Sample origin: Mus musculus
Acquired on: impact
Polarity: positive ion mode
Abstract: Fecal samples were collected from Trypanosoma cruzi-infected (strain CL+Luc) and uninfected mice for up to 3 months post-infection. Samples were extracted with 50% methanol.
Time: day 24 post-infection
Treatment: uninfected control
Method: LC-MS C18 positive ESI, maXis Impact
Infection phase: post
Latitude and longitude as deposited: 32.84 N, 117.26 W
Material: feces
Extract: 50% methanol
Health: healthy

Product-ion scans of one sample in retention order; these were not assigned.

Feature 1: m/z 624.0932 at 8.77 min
622.032:999 117.097:311 175.136:265 133.092:199 115.081:160 89.066:159 563.375:159 233.181:157 621.073:151 447.298:150 495.282:142 389.251:129 611.367:129 505.335:121 621.410:119 99.086:118 620.733:113 157.125:104 331.214:100 451.214:96 419.272:91 371.246:90

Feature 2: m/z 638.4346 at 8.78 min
117.096:999 447.295:926 389.255:853 175.138:647 133.091:622 177.117:604 597.356:603 505.341:557 563.380:498 621.416:471 635.416:442 513.317:377 481.266:349 433.273:299 233.179:293 166.093:284 397.232:279 636.402:279 448.296:270 99.087:266 157.105:264 506.338:261

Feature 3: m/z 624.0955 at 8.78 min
622.028:999 117.097:522 447.292:393 563.380:291 133.092:275 313.201:270 505.336:261 389.253:247 233.178:243 175.138:233 115.081:231 621.410:224 177.116:194 620.738:165 405.247:160 549.351:160 429.280:159 553.322:154 144.082:154 437.233:151 611.356:136 157.127:126

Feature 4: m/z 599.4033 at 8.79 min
596.394:999 596.061:604 596.727:532 597.062:279 117.097:228 505.336:218 389.252:189 597.399:160 175.137:146 447.298:133 89.066:119 99.086:101 233.180:94 115.080:92 313.203:91 331.217:85 363.166:80 563.374:79 103.043:77 396.226:73 479.247:71 595.339:69

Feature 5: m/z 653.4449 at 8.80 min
117.096:999 650.082:789 175.137:730 650.418:678 389.255:499 649.752:457 87.050:426 233.178:426 650.755:424 166.133:407 133.090:396 447.290:370 505.337:359 641.371:343 157.128:337 477.288:334 331.210:308 108.089:297 621.425:267 449.274:245 563.370:243 564.373:234

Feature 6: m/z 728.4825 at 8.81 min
728.481:999 117.096:63 447.294:46 389.255:46 175.138:46 505.302:39 505.340:35 389.221:33 621.384:32 117.060:31 99.086:30 563.346:29 186.127:25 313.201:23 699.487:23 115.081:22 447.264:22 233.180:21 157.108:20 331.211:19 157.126:17 81.037:17

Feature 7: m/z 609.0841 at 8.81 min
133.092:999 117.096:978 389.255:879 175.137:861 447.297:712 505.334:527 563.381:475 393.213:473 233.181:454 331.209:451 87.050:371 313.200:359 115.082:330 469.292:308 509.297:299 440.271:293 606.731:284 177.118:248 606.053:225 353.210:216 606.387:216 448.294:215

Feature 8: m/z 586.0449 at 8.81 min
586.043:999 582.871:181 175.138:137 447.292:117 117.096:114 583.375:84 87.049:84 389.255:78 505.335:59 563.381:59 233.180:58 371.243:52 377.182:50 313.202:49 331.215:46 490.295:46 448.285:45 186.127:45 299.141:41 133.091:41 403.238:41 319.139:38

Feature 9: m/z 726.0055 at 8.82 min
175.138:999 117.095:833 679.423:435 389.253:416 233.179:415 157.107:392 621.390:354 389.217:353 447.295:346 99.089:330 722.494:322 699.483:301 563.339:297 117.060:292 447.259:288 505.330:254 703.463:230 506.303:215 115.080:212 157.127:205 723.131:199 704.134:196

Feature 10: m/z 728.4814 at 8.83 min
728.482:999 117.095:59 175.139:53 447.296:43 389.253:42 505.300:34 157.108:33 447.255:31 505.332:30 621.382:29 563.379:28 117.059:26 233.178:26 699.475:26 87.049:24 157.125:23 313.201:23 371.243:23 679.424:23 389.218:22 703.802:21 99.087:20

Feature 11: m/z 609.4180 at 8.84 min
447.295:999 389.252:830 117.096:691 175.137:676 505.337:578 133.091:533 393.214:473 509.292:401 563.376:397 233.179:382 567.335:350 331.212:302 313.199:295 469.287:276 556.357:273 157.125:265 99.087:262 371.237:255 606.727:243 411.252:240 498.811:234 451.250:207

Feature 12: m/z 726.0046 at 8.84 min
117.096:999 175.137:800 722.499:563 157.109:489 703.794:443 447.291:416 389.254:390 233.175:385 699.480:316 99.086:312 389.216:311 722.991:299 186.127:295 505.333:290 679.430:282 563.361:280 505.304:247 621.395:218 704.136:217 115.081:213 291.219:183 680.428:175

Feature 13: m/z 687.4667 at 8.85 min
117.096:999 133.091:717 684.442:613 629.417:547 233.177:447 157.124:443 447.287:393 89.065:379 175.137:379 685.458:372 389.255:363 629.758:356 507.318:338 393.214:336 685.214:334 579.371:325 449.275:316 683.422:315 684.110:307 637.418:306 639.403:306 680.081:306

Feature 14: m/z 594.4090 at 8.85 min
447.291:999 505.330:901 117.095:848 389.251:840 331.213:633 313.204:587 175.138:576 133.090:559 407.229:537 563.380:505 592.129:503 591.390:379 465.273:354 581.356:353 115.082:348 157.108:308 591.704:301 349.187:298 87.050:297 177.117:297 506.339:293 89.065:284

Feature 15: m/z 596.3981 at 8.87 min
596.395:999 447.292:168 389.255:144 117.096:101 505.330:87 476.297:68 581.345:67 175.137:65 349.187:59 563.376:56 313.204:46 418.258:46 233.177:46 133.090:43 331.209:36 157.109:34 448.292:34 506.334:33 407.229:32 593.703:32 593.376:31 89.065:30

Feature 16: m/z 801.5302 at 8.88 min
801.528:999 117.096:69 175.137:57 709.436:46 447.297:46 389.254:42 505.334:39 186.128:37 157.128:36 477.268:36 157.107:33 233.178:32 593.349:31 767.481:29 621.425:27 99.086:27 563.378:27 535.309:27 419.229:26 651.397:26 103.045:25 313.203:22

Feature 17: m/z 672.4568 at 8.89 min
670.457:999 669.447:316 669.953:143 133.091:99 117.095:90 175.139:82 447.296:77 99.086:64 157.127:60 669.764:55 115.080:52 669.115:46 144.084:45 389.249:44 233.180:42 313.202:42 614.749:42 463.286:41

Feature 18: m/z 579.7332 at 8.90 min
117.096:999 447.295:903 389.253:728 233.179:506 505.339:476 175.138:416 133.089:380 313.203:354 537.324:297 371.240:291 363.198:288 177.117:282 479.279:282 512.327:276 157.127:266 483.300:266 563.379:260 331.214:259 576.722:248 448.299:243 87.051:229 390.255:217

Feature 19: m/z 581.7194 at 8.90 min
581.718:999 389.252:199 505.335:138 447.297:98 299.139:98 175.140:90 331.210:58 537.326:56 133.091:56 117.097:55 483.305:55 255.162:54 313.203:53 87.053:49 396.240:48 186.128:45 454.282:44 144.083:43 563.374:43 448.306:42 421.242:40 445.278:40

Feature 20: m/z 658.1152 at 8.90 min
117.095:999 447.296:814 133.090:799 233.178:799 655.093:706 175.139:704 389.253:663 87.049:633 505.332:619 115.079:574 655.429:557 651.437:523 654.755:519 563.376:483 609.380:459 144.082:444 593.387:442 621.415:440 99.085:436 479.288:359 166.096:353 653.402:336

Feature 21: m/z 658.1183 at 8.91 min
117.096:999 389.253:736 133.091:705 175.137:519 115.080:506 563.379:440 505.334:418 99.086:412 177.115:398 447.296:378 654.753:365 655.090:339 233.179:323 491.321:310 87.049:309 89.065:300 462.270:292 391.238:291 157.128:280 653.417:252 655.401:252 655.433:252

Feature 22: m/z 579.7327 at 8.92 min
447.295:999 389.256:903 117.095:807 505.330:780 175.137:658 563.375:511 87.049:480 371.242:419 329.201:375 421.244:368 576.710:341 331.210:308 233.178:303 483.307:299 503.323:297 305.156:281 133.091:274 115.082:272 396.244:265 448.303:265 390.255:261 479.288:254

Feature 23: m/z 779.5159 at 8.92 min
779.515:999 117.096:69 447.297:64 175.139:56 233.180:41 505.337:40 665.411:40 157.127:38 186.127:36 723.448:36 99.086:34 549.326:34 389.252:32 607.374:28 103.043:26 621.417:25 157.107:25 563.376:25 679.458:24 433.246:24 215.151:21 313.203:17

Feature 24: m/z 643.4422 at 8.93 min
117.097:999 640.417:888 133.091:627 175.137:619 177.118:525 99.085:447 640.755:439 89.067:397 389.248:360 233.176:340 377.217:340 505.334:327 331.213:318 447.284:310 535.345:310 640.080:310 641.932:309 157.129:303 87.050:278 449.271:278 405.247:274 563.378:274

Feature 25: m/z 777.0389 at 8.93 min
117.096:999 175.138:805 157.127:628 233.180:550 447.295:531 389.254:498 186.129:429 505.335:359 752.158:319 87.050:316 607.368:309 115.080:295 723.463:286 665.406:277 563.375:274 773.527:263 491.282:260 99.084:252 313.200:241 433.246:239 549.328:230 103.045:226

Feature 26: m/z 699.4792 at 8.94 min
699.479:999 117.097:84 389.256:65 447.293:64 505.339:59 563.376:54 175.137:49 233.179:36 621.421:35 679.461:35 186.129:29 99.086:24 157.109:23 157.124:21 331.214:21 313.201:19 680.462:16 371.245:15 115.080:15 696.471:13 448.301:13 81.036:13

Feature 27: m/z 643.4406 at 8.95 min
117.096:999 175.137:693 177.118:564 133.091:534 389.254:513 447.293:504 563.378:492 87.050:465 157.127:460 99.084:436 233.178:428 505.339:396 640.421:396 621.418:392 331.210:371 115.079:365 611.365:333 491.307:320 623.399:319 433.282:318 89.066:261 405.247:257

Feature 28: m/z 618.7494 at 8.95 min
615.741:999 615.411:653 616.074:560 616.411:262 117.097:226 505.338:189 447.295:183 389.258:154 175.138:152 87.051:146 99.087:134 133.093:131 479.255:126 563.372:122 363.165:113 421.207:107 537.288:105 454.269:103 255.161:101 371.243:101 103.044:99 233.178:95

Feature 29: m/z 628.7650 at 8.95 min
625.398:999 117.096:908 625.743:758 447.292:610 389.255:592 133.091:582 175.138:567 505.339:539 177.116:458 449.273:453 535.345:434 626.083:421 89.066:348 87.050:345 405.249:310 433.280:304 407.200:295 626.424:292 477.303:291 563.373:273 103.044:270 157.127:266

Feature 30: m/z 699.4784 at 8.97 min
699.478:999 447.296:77 389.254:67 505.336:65 117.095:54 175.137:54 563.379:47 621.420:44 679.460:33 331.212:30 157.108:29 186.130:29 99.086:26 313.204:24 233.179:23 157.127:22 390.255:19 564.379:19 115.081:19 371.243:16 622.421:16 506.340:16

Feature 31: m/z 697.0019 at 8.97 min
117.096:999 447.294:983 505.338:818 175.137:787 389.253:630 563.377:599 621.423:571 679.464:568 233.178:466 186.128:394 693.792:391 157.126:369 448.297:314 313.202:309 157.108:299 331.212:290 622.428:255 693.447:254 506.344:242 115.081:238 371.241:236 680.466:206

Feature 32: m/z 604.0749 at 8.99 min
601.064:999 600.729:789 601.399:715 117.096:346 447.294:340 389.261:273 313.203:226 505.336:207 331.215:180 233.178:176 601.731:165 319.140:152 551.308:141 175.137:137 461.278:128 602.068:127 103.043:125 564.377:113 403.230:111 506.332:111 99.087:108 435.229:108

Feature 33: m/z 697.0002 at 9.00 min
693.791:999 693.453:747 694.124:581 447.296:567 117.096:544 694.460:405 389.254:375 505.336:366 175.138:344 233.178:315 621.419:274 563.381:254 679.458:250 331.210:213 186.127:208 99.086:196 313.201:182 115.081:174 448.300:170 157.126:168 157.109:128 506.343:116

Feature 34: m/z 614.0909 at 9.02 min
611.394:999 447.294:702 117.096:690 389.252:531 611.892:468 563.377:444 133.090:426 175.137:410 505.329:410 581.352:313 355.073:309 349.186:291 157.126:290 612.404:287 144.082:246 177.117:240 331.210:225 476.301:216 534.339:191 89.065:185 390.256:177 371.241:173

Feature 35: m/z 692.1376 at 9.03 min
117.097:999 175.137:824 133.091:627 505.337:530 447.291:393 689.117:383 87.050:373 99.086:373 621.422:356 389.250:331 688.788:320 563.380:319 115.081:316 233.179:292 177.116:267 679.464:259 157.127:254 689.458:247 637.416:214 89.065:203 681.435:195 579.371:188

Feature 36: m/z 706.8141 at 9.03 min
117.095:999 133.091:880 175.137:804 115.081:656 89.066:592 670.458:525 233.177:432 447.294:386 703.454:376 99.086:374 157.129:324 87.049:317 505.341:307 177.117:300 648.768:296 649.103:291 703.787:282 637.412:281 491.310:280 697.432:276 435.256:260 389.249:259

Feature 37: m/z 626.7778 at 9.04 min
355.072:999 625.073:884 624.739:849 285.014:536 299.064:470 447.293:458 175.137:435 505.332:375 223.068:373 389.252:358 356.073:333 117.096:302 563.377:280 359.030:269 371.101:263 225.046:254 509.295:213 451.254:210 621.423:198 89.065:198 133.091:191 87.050:184

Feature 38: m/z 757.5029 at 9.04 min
757.503:999 117.095:144 175.137:130 447.296:86 233.178:84 505.336:77 157.126:64 389.252:59 563.372:57 621.418:56 115.080:55 525.350:47 679.463:47 87.051:46 371.240:44 99.086:42 737.485:38 467.315:37 409.268:37 331.215:35 496.331:35 738.493:34

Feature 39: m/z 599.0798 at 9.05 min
117.097:999 447.291:768 389.255:766 505.337:580 563.379:559 537.323:458 331.212:442 595.368:442 175.138:429 133.092:415 596.375:375 89.066:362 596.065:348 421.245:341 313.201:320 177.117:319 506.339:306 233.178:302 157.129:299 371.243:291 479.284:284 448.296:283

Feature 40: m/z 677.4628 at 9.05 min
133.090:999 674.440:933 115.081:870 117.096:832 175.137:579 177.117:566 99.087:554 674.109:554 157.127:483 674.779:459 391.236:427 619.753:391 435.260:369 87.049:360 407.229:325 675.106:305 419.259:300 505.318:298 447.293:295 637.418:295 389.246:292 144.083:290

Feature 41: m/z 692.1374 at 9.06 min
117.096:999 133.090:721 175.138:594 447.293:540 563.376:415 689.118:397 157.127:379 389.251:377 99.086:346 177.117:332 89.066:323 505.339:305 621.420:300 233.177:292 115.081:274 144.082:270 87.048:267 688.781:251 313.200:236 679.464:212 433.275:195 166.096:193

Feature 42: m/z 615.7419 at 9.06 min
615.741:999 447.293:123 117.096:113 389.253:107 505.334:104 563.368:91 175.137:65 331.207:56 581.355:55 349.185:52 407.227:49 313.202:49 476.298:44 81.037:43 360.216:40 612.401:40 390.257:37 448.300:36 371.244:36 465.268:34 133.090:33 87.051:32

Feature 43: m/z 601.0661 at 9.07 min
601.065:999 447.294:124 389.257:114 117.096:84 505.331:74 175.137:60 595.369:53 563.376:53 425.263:48 133.091:48 233.175:46 331.212:45 313.200:44 363.203:43 512.326:43 396.244:42 157.126:40 598.395:39 537.325:39 87.051:38 448.299:36 371.241:35

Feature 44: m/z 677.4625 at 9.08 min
117.097:999 175.137:846 133.091:687 99.086:623 89.065:551 674.438:543 233.180:421 177.118:419 157.128:371 447.291:356 505.326:353 674.781:336 87.051:333 419.258:329 535.345:327 115.079:326 609.380:316 144.083:315 623.396:315 389.254:313 667.429:310 393.214:303

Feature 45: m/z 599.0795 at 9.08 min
389.252:999 447.294:963 117.097:914 505.341:674 563.377:646 175.138:513 595.373:482 313.203:479 363.200:463 596.054:380 421.240:368 186.128:367 177.118:356 305.158:348 233.178:334 133.091:328 596.387:318 479.279:293 595.635:288 371.242:265 448.297:262 537.328:254

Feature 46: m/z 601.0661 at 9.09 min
601.066:999 447.294:142 117.096:119 175.137:113 505.337:112 389.250:73 563.374:69 133.089:49 371.246:49 595.365:47 425.263:44 233.179:43 396.241:43 454.288:42 313.203:42 305.160:41 177.117:39 390.265:38 363.202:37 115.080:37 512.325:35 537.325:35

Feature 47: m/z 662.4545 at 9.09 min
117.096:999 133.091:952 659.432:867 659.768:843 157.127:577 177.116:525 660.107:490 175.137:449 115.080:439 505.334:402 99.086:360 389.243:321 623.404:321 447.294:316 660.421:302 449.278:300 521.335:295 89.066:292 535.348:280 563.374:280 651.428:267 233.178:266

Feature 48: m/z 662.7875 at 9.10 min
117.096:999 175.136:795 133.091:720 659.434:618 447.293:540 659.760:530 89.065:486 87.050:473 389.254:445 115.080:401 349.189:393 505.329:382 535.344:380 621.415:378 579.378:353 177.118:351 660.099:349 477.307:342 157.127:340 361.223:313 563.378:310 651.432:303

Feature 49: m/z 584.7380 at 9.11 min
389.255:999 447.295:783 117.097:726 563.379:576 331.213:533 505.334:530 377.217:412 551.344:381 582.379:380 319.175:365 448.298:357 435.258:355 582.876:307 313.201:298 133.088:285 175.137:278 461.291:267 432.272:264 390.256:244 548.357:240 490.312:237 371.243:231

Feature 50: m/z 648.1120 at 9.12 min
645.090:999 175.137:622 117.097:539 133.092:493 505.334:488 645.437:441 644.754:436 99.086:352 389.253:344 157.127:320 447.289:310 115.079:266 233.178:252 89.065:244 645.760:238 432.277:234 191.134:233 144.082:225 377.224:222 563.379:217 108.092:214 313.202:212

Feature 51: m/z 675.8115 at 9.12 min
673.438:999 673.776:950 447.296:945 117.096:836 674.107:743 133.090:704 563.380:701 175.137:677 505.333:669 389.253:658 233.179:597 177.118:550 655.389:489 99.086:475 621.422:433 649.764:397 371.242:382 455.282:378 313.204:377 89.065:362 513.321:331 157.124:325

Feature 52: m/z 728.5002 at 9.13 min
728.500:999 447.296:78 117.096:75 505.336:72 389.253:63 175.137:62 563.377:55 621.420:47 679.463:42 186.129:34 331.213:32 233.179:28 371.243:23 157.127:22 313.199:22 99.086:22 506.339:21 448.298:21 157.109:21 564.380:20 115.081:18 622.424:17

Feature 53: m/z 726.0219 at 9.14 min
117.096:999 447.295:936 175.137:916 389.255:732 505.335:717 563.378:664 233.178:618 621.423:546 679.461:488 723.143:450 186.128:410 157.126:380 331.213:347 313.202:306 99.086:292 115.080:288 722.802:254 371.244:247 157.111:244 622.423:222 680.468:200 390.254:184

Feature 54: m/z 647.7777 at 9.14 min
117.096:999 133.091:784 447.295:681 644.760:662 175.138:594 563.377:574 389.252:509 89.067:452 505.333:448 99.086:424 621.418:410 233.180:368 115.081:360 645.094:352 177.116:327 645.429:326 644.419:312 521.332:300 637.416:283 405.250:257 625.374:256 157.125:243

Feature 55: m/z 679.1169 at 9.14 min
679.114:999 117.097:119 447.294:104 389.252:101 621.420:96 677.408:96 563.378:86 133.091:84 505.340:82 655.390:68 597.346:67 175.137:66 513.315:58 89.065:55 331.215:55 313.202:53 157.127:51 99.087:50 571.360:48 539.303:46 484.299:46 481.262:45

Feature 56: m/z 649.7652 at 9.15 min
649.765:999 117.096:109 447.293:106 133.091:90 175.137:85 389.251:83 505.339:70 647.427:60 563.375:58 99.086:56 621.420:54 393.211:52 177.117:52 313.202:46 371.243:46 647.074:43 477.307:40 349.187:38 593.384:36 115.080:36 144.082:35 469.294:34

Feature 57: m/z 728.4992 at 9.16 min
728.499:999 447.294:79 505.336:73 389.253:68 117.096:65 563.378:56 621.424:50 679.460:47 175.137:44 186.128:33 233.178:29 331.212:28 506.341:27 313.202:26 157.127:24 157.109:22 448.297:21 99.086:20 564.379:19 371.242:19 390.257:16 115.080:16

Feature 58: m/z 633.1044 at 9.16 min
117.096:999 630.421:759 175.139:704 447.290:678 630.083:642 133.091:556 505.330:543 233.179:463 157.128:447 630.747:393 99.086:387 115.080:385 389.251:359 424.277:343 177.116:339 87.050:334 621.425:315 371.243:298 407.227:298 391.234:293 89.066:284 419.261:269

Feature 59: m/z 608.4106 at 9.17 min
605.404:999 447.295:895 605.739:819 117.096:785 389.254:664 606.067:621 175.137:539 87.050:451 505.330:376 313.201:346 157.128:321 606.408:301 235.122:299 331.211:288 497.307:266 563.379:264 81.038:263 333.153:253 158.080:239 439.263:225 586.061:222 468.782:205

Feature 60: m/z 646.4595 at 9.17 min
117.097:999 447.293:923 505.334:843 389.253:794 644.759:702 644.083:698 175.137:651 393.211:583 644.422:515 133.091:500 621.417:463 625.377:453 99.086:432 563.375:411 643.401:410 89.066:340 313.203:334 371.237:313 440.270:309 498.314:288 87.050:287 166.095:262

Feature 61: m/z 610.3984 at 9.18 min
610.397:999 117.096:142 447.293:139 505.338:119 389.253:116 563.383:98 175.136:76 87.050:74 313.203:69 103.045:63 371.240:57 115.080:55 507.279:51 586.385:51 468.286:49 99.087:47 439.260:46 565.317:45 157.110:43 133.092:42 331.206:41 391.204:41

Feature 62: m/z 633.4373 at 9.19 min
117.096:999 447.295:839 389.253:762 505.336:693 175.137:653 621.414:455 563.378:450 89.066:388 87.050:379 349.185:377 630.418:371 99.086:343 630.081:337 233.179:332 177.118:324 631.905:320 331.211:305 133.090:298 157.126:297 581.359:273 313.205:270 433.280:252

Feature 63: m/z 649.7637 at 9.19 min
649.764:999 447.294:133 389.254:116 117.097:104 505.337:92 563.377:87 621.420:64 175.137:55 133.092:52 625.376:50 440.269:50 233.178:49 393.213:48 313.202:44 331.211:41 498.310:40 469.291:38 115.080:36 99.085:36 647.429:36 371.242:36 451.255:34
